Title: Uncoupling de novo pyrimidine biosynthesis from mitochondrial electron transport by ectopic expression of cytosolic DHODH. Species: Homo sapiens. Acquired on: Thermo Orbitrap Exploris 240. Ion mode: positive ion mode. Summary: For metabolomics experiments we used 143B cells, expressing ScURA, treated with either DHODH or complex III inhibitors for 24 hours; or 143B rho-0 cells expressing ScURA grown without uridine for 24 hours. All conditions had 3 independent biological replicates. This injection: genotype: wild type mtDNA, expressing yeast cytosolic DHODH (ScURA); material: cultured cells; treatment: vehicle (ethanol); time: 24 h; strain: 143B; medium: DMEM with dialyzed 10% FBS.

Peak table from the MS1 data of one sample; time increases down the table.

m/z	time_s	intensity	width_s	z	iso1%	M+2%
198.112	151	6.5e5	4	-	-	-
299.094	151	4.8e5	4	-	-	-
166.086	151	4.7e5	4	-	-	-
214.107	151	4.7e5	4	-	-	-
172.097	151	4.6e5	5	-	-	-
140.071	151	4.4e5	4	-	-	-
250.129	151	4.3e5	3	-	-	-
147.076	151	3.9e5	4	-	-	-
180.065	151	3.4e5	4	-	-	-
509.185	151	3.4e5	4	-	-	-
223.108	151	3.2e5	4	-	-	-
194.081	151	2.9e5	4	-	-	-
246.170	151	2.9e5	5	-	-	-
414.333	151	2.7e5	4	-	-	-
402.358	151	2.5e5	28	-	-	-
240.123	151	2.3e5	4	-	-	-
357.213	151	2.2e5	4	-	-	-
171.102	151	2.2e5	4	-	-	-
196.097	151	2.0e5	4	-	-	-
212.092	151	1.9e5	6	1	25	-
342.203	151	1.9e5	4	-	-	-
225.124	151	1.9e5	4	-	-	-
312.192	151	1.9e5	4	-	-	-
91.054	151	1.8e5	30	-	-	-
269.161	151	1.8e5	4	-	-	-
186.112	151	1.8e5	4	-	-	-
130.086	151	1.7e5	5	-	-	-
182.081	151	1.7e5	4	-	-	-
244.154	151	1.6e5	5	-	-	-
222.113	151	1.5e5	5	-	-	-
153.102	151	1.5e5	4	-	-	-
216.123	151	1.5e5	4	-	-	-
97.040	151	1.4e5	4	-	-	-
128.071	151	1.3e5	4	-	-	-
210.111	151	1.3e5	4	-	-	-
232.118	151	1.3e5	4	-	-	-
200.092	151	1.3e5	6	-	-	-
217.107	151	1.2e5	5	-	-	-
879.883	151	1.2e5	4	-	-	-
315.301	151	1.1e5	13	-	-	-
245.099	151	1.1e5	3	-	-	-
116.071	151	1.1e5	15	-	-	-
164.071	151	1.0e5	4	-	-	-
217.118	151	1.0e5	3	-	-	-
224.092	151	9.0e4	6	-	-	-
197.128	151	9.0e4	6	-	-	-
142.123	151	8.8e4	4	-	-	-
76.075	151	7.7e4	6	-	-	-
284.197	151	7.4e4	5	-	-	-
150.055	152	8.2e5	5	-	-	-
206.092	152	3.3e5	4	-	-	-
282.142	152	1.1e5	3	-	-	-
806.053	152	1.1e5	8	-	-	-
242.100	153	9.4e5	4	-	-	-
210.135	153	4.2e5	6	-	-	-
156.102	154	2.2e5	9	-	-	-
150.112	154	1.5e5	5	-	-	-
174.112	155	2.2e5	10	-	-	-
203.103	155	1.1e5	7	-	-	-
212.033	155	9.8e4	16	-	-	-
225.085	155	7.8e4	6	-	-	-
128.954	157	1.4e5	14	-	-	-
256.059	158	6.3e4	12	-	-	-
195.123	159	3.4e5	6	-	-	-
190.107	160	6.1e5	11	-	-	-
304.289	160	1.4e5	17	-	-	-
156.981	162	1.6e5	98	-	-	-
305.298	163	1.2e5	15	-	-	-
184.097	164	5.2e5	6	-	-	-
232.154	164	3.8e5	10	1	11	-
405.200	164	6.4e4	12	-	-	-
90.055	165	1.8e5	7	-	-	-
217.107	165	9.1e4	66	-	-	-
339.621	165	6.4e4	14	-	-	-
481.212	165	6.4e4	15	-	-	-
377.146	166	9.4e4	17	-	-	-
331.002	166	7.8e4	191	-	-	-
107.070	166	6.7e4	20	-	-	-
194.085	167	8.4e5	22	-	-	-
195.123	167	3.6e5	6	-	-	-
220.108	167	2.7e5	10	-	-	-
220.104	167	1.4e5	8	-	-	-
226.927	167	9.9e4	8	-	-	-
254.160	167	9.3e4	39	-	-	-
89.107	167	6.8e4	77	-	-	-
258.074	168	6.3e5	15	1	13	-
453.188	168	6.2e5	16	1	16	-
150.112	168	6.2e5	18	-	-	-
221.115	168	4.0e5	13	-	-	-
505.175	168	2.3e5	12	1	27	-
304.311	168	1.6e5	31	-	-	-
304.074	168	1.5e5	18	-	-	-
304.309	168	1.3e5	23	-	-	-
98.024	168	1.2e5	12	-	-	-
362.059	168	9.5e4	20	-	-	-
323.181	168	8.7e4	14	-	-	-
484.196	168	8.6e4	11	-	-	-
175.108	168	6.5e4	9	-	-	-
243.097	168	6.5e4	11	-	-	-
223.180	168	6.2e4	16	-	-	-
184.097	169	8.7e5	6	1	11	-
264.082	169	6.5e5	18	1	10	-
480.232	169	1.1e5	10	-	-	-
307.131	169	9.6e4	18	-	-	-
76.075	169	6.8e4	26	-	-	-
190.107	170	6.5e5	6	-	-	-
475.170	170	2.9e5	17	1	24	-
324.092	170	7.9e4	10	-	-	-
318.279	170	7.9e4	21	-	-	-
305.112	170	6.8e4	10	-	-	-
220.111	171	7.8e5	9	-	-	-
166.086	171	5.4e5	7	-	-	-
483.193	171	4.8e5	10	-	-	-
90.055	171	2.8e5	9	-	-	-
246.114	171	1.3e5	11	-	-	-
242.092	171	1.1e5	13	-	-	-
435.177	171	7.6e4	18	-	-	-
349.060	171	6.6e4	15	-	-	-
494.348	171	6.2e4	28	-	-	-
280.056	173	8.0e4	18	-	-	-
132.066	173	8.0e4	16	-	-	-
305.135	173	7.0e4	18	-	-	-
327.106	173	6.8e4	14	-	-	-
220.112	174	5.9e5	5	-	-	-
394.316	174	6.2e4	21	-	-	-
195.123	175	3.8e5	5	-	-	-
85.076	175	8.6e4	13	-	-	-
120.081	176	1.7e5	7	-	-	-
306.122	176	1.7e5	17	-	-	-
182.056	178	1.2e5	9	-	-	-
194.085	180	8.0e5	5	-	-	-
212.033	180	7.3e4	27	-	-	-
128.954	181	1.4e5	30	-	-	-
195.123	182	3.6e5	30	-	-	-
276.127	182	6.4e4	19	-	-	-
268.104	183	4.6e5	13	1	12	-
205.118	183	6.6e4	17	-	-	-
194.085	185	8.6e5	5	-	-	-
375.099	187	4.5e5	18	1	19	4
208.064	187	6.5e4	18	-	-	-
212.090	187	6.3e4	9	-	-	-
246.145	188	9.8e4	21	-	-	-
397.081	189	1.4e5	17	1	19	-
156.066	189	6.4e4	15	-	-	-
314.092	190	9.2e4	13	-	-	-
120.081	193	9.1e5	13	-	-	-
136.062	195	4.2e5	13	-	-	-
96.045	195	2.7e5	12	-	-	-
218.139	195	9.8e4	16	-	-	-
212.090	197	7.9e4	7	-	-	-
250.043	198	9.4e4	25	-	-	-
146.118	199	1.5e5	14	-	-	-
120.066	200	6.8e4	64	-	-	-
192.069	201	1.6e5	9	-	-	-
214.051	201	7.9e4	10	-	-	-
115.087	202	1.3e5	8	-	-	-
114.066	202	1.2e5	12	-	-	-
190.107	203	5.8e5	33	-	-	-
149.060	203	1.6e5	7	-	-	-
315.159	203	7.7e4	28	-	-	-
100.039	204	1.3e5	18	-	-	-
189.073	205	7.1e5	13	-	-	-
166.080	205	3.2e5	15	-	-	-
230.248	205	3.1e5	32	-	-	-
294.155	205	1.9e5	15	-	-	-
255.145	205	8.8e4	18	-	-	-
277.126	206	8.5e4	13	-	-	-
446.169	207	6.2e4	16	-	-	-
195.123	207	3.7e5	9	-	-	-
166.079	207	2.6e5	11	-	-	-
212.101	207	1.1e5	21	-	-	-
166.096	207	1.0e5	13	-	-	-
227.139	207	7.3e4	33	-	-	-
584.172	207	6.5e4	12	-	-	-
149.060	208	8.4e5	6	-	-	-
365.106	208	1.0e5	21	-	-	-
478.255	208	7.0e4	14	-	-	-
132.102	209	6.5e5	6	-	-	-
166.090	209	6.0e5	10	1	10	89
237.087	209	5.4e5	13	1	13	-
259.069	209	2.7e5	11	-	-	-
758.570	209	2.2e5	19	1	44	-
193.095	209	1.9e5	23	-	-	-
196.080	209	1.4e5	20	-	-	-
120.078	209	1.4e5	7	-	-	-
186.076	209	1.1e5	28	-	-	-
787.604	209	9.9e4	15	-	-	-
260.124	209	9.8e4	17	-	-	-
706.539	209	8.2e4	15	-	-	-
118.065	209	6.2e4	9	-	-	-
166.081	210	7.9e5	12	-	-	-
190.107	210	7.1e5	7	-	-	-
421.138	210	2.9e5	12	-	-	-
213.095	210	1.2e5	10	-	-	-
782.569	210	8.8e4	17	1	63	-
548.297	210	8.1e4	12	-	-	-
204.042	210	7.9e4	15	-	-	-
121.078	210	7.8e4	12	-	-	-
367.198	210	7.0e4	17	-	-	-
281.051	210	6.9e4	10	-	-	-
